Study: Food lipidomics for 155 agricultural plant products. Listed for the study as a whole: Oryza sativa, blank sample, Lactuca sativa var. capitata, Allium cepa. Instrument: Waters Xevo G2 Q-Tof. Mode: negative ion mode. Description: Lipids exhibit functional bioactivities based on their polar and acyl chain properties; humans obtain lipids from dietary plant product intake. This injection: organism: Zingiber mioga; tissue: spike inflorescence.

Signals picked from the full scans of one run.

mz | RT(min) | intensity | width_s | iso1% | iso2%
1184.8512 | 7.02 | 3.5e2 | 2 | - | -
697.4870 | 7.03 | 9.6e2 | 4 | - | -
1199.8734 | 7.03 | 6.5e2 | 2 | - | -
899.6953 | 7.03 | 3.1e2 | 3 | - | -
1085.8217 | 7.03 | 3.0e2 | 3 | - | -
1106.8135 | 7.03 | 8.8e2 | 2 | - | -
683.6004 | 7.04 | 4.7e2 | 4 | - | -
674.4837 | 7.04 | 4.3e2 | 5 | - | -
1153.8456 | 7.04 | 8.0e2 | 3 | - | -
1086.8061 | 7.04 | 6.8e2 | 1 | - | -
1095.8090 | 7.04 | 6.1e2 | 4 | - | -
657.5786 | 7.04 | 4.8e2 | 4 | - | -
1206.8795 | 7.04 | 3.2e2 | 3 | - | -
1445.9474 | 7.04 | 4.0e2 | 2 | - | -
670.4512 | 7.05 | 5.3e2 | 2 | - | -
195.8076 | 7.05 | 4.1e2 | 5 | - | -
1208.8787 | 7.05 | 2.9e2 | 3 | - | -
1422.9591 | 7.05 | 2.6e2 | 2 | - | -
1087.7819 | 7.06 | 4.3e2 | 1 | - | -
1096.8231 | 7.06 | 4.1e2 | 3 | - | -
1126.8396 | 7.06 | 2.7e2 | 2 | - | -
734.4526 | 7.06 | 2.6e2 | 2 | - | -
1036.8156 | 7.07 | 5.4e2 | 6 | - | -
698.4846 | 7.07 | 5.4e2 | 3 | - | -
1166.8486 | 7.07 | 4.7e2 | 4 | - | -
144.8818 | 7.07 | 4.2e2 | 5 | - | -
1027.7413 | 7.07 | 3.4e2 | 4 | - | -
1451.9626 | 7.07 | 4.1e2 | 2 | - | -
1141.8780 | 7.07 | 3.8e2 | 3 | - | -
1170.8881 | 7.07 | 2.8e2 | 2 | - | -
109.0402 | 7.09 | 1.1e3 | 4 | - | -
115.9231 | 7.09 | 2.8e2 | 1 | - | -
700.5064 | 7.09 | 2.7e2 | 3 | - | -
695.4627 | 7.09 | 1.0e3 | 2 | - | -
1035.8084 | 7.09 | 8.1e2 | 3 | - | -
1200.8536 | 7.09 | 3.8e2 | 2 | - | -
669.4512 | 7.09 | 7.5e2 | 6 | 35 | -
802.5623 | 7.09 | 3.2e2 | 2 | - | -
106.0427 | 7.10 | 3.3e2 | 2 | - | -
1450.9697 | 7.10 | 3.5e2 | 3 | - | -
1095.8236 | 7.11 | 6.1e2 | 4 | - | -
795.6064 | 7.11 | 5.6e2 | 2 | 50 | -
1110.8536 | 7.11 | 4.2e2 | 2 | - | -
1113.8331 | 7.11 | 3.5e2 | 3 | - | -
493.4991 | 7.11 | 8.9e2 | 4 | - | -
1038.7853 | 7.11 | 6.8e2 | 2 | - | -
842.6455 | 7.11 | 4.7e2 | 2 | - | -
1156.8583 | 7.11 | 3.5e2 | 2 | - | -
1449.9535 | 7.12 | 8.5e2 | 2 | - | -
199.8041 | 7.12 | 4.3e2 | 3 | - | -
670.4477 | 7.12 | 3.9e2 | 7 | - | -
915.7329 | 7.12 | 3.2e2 | 4 | - | -
794.6187 | 7.12 | 1.0e3 | 4 | 56 | 27
1112.8386 | 7.12 | 5.8e2 | 2 | - | -
1122.8519 | 7.12 | 3.7e2 | 2 | - | -
881.6501 | 7.12 | 2.7e2 | 3 | - | -
109.0414 | 7.13 | 7.9e2 | 2 | - | -
1398.9445 | 7.13 | 4.0e2 | 2 | - | -
1112.8150 | 7.13 | 3.7e2 | 4 | - | -
602.5591 | 7.13 | 3.7e2 | 2 | - | -
1167.8438 | 7.13 | 1.0e3 | 2 | - | -
1062.8487 | 7.13 | 3.6e2 | 3 | - | -
627.5765 | 7.13 | 3.0e2 | 4 | - | -
1425.9815 | 7.13 | 3.0e2 | 4 | - | -
159.9735 | 7.13 | 2.7e2 | 3 | - | -
1087.7838 | 7.13 | 2.6e2 | 2 | - | -
1166.8533 | 7.14 | 5.9e2 | 3 | - | -
322.7168 | 7.14 | 3.8e2 | 10 | - | -
106.0398 | 7.14 | 3.2e2 | 2 | - | -
123.0576 | 7.14 | 3.0e2 | 2 | - | -
320.7174 | 7.14 | 5.4e2 | 3 | - | -
1212.8636 | 7.14 | 3.3e2 | 6 | - | -
1155.8657 | 7.14 | 4.0e2 | 2 | - | -
1189.8389 | 7.14 | 3.3e2 | 2 | - | -
1106.8302 | 7.14 | 2.6e2 | 2 | - | -
601.5582 | 7.15 | 8.2e2 | 4 | - | -
317.2129 | 7.16 | 8.7e2 | 10 | - | -
1054.7633 | 7.16 | 3.8e2 | 2 | - | -
722.5895 | 7.16 | 6.2e2 | 3 | - | -
693.4445 | 7.16 | 4.8e2 | 5 | - | -
696.4589 | 7.16 | 4.6e2 | 4 | - | -
1053.7666 | 7.16 | 3.4e2 | 5 | - | -
1064.7967 | 7.17 | 7.7e2 | 4 | - | -
101.9357 | 7.17 | 3.4e2 | 5 | - | -
1088.8313 | 7.17 | 2.8e2 | 3 | - | -
1450.9750 | 7.18 | 9.7e2 | 9 | - | -
1423.9574 | 7.18 | 5.0e2 | 7 | - | -
819.5806 | 7.18 | 3.3e2 | 3 | 66 | -
1097.8279 | 7.18 | 3.0e2 | 4 | - | -
845.5928 | 7.19 | 9.8e2 | 6 | - | -
698.4727 | 7.19 | 4.3e2 | 3 | - | -
699.5008 | 7.20 | 9.2e2 | 5 | - | -
144.8862 | 7.20 | 5.6e2 | 2 | - | -
1170.8408 | 7.20 | 4.6e2 | 4 | - | -
748.6078 | 7.21 | 1.1e3 | 5 | - | -
1110.8320 | 7.21 | 8.3e2 | 6 | - | -
1140.8595 | 7.21 | 3.0e2 | 5 | - | -
846.6001 | 7.22 | 5.2e2 | 6 | 75 | -
159.9770 | 7.22 | 2.8e2 | 7 | - | -
195.8122 | 7.23 | 7.6e2 | 14 | - | -
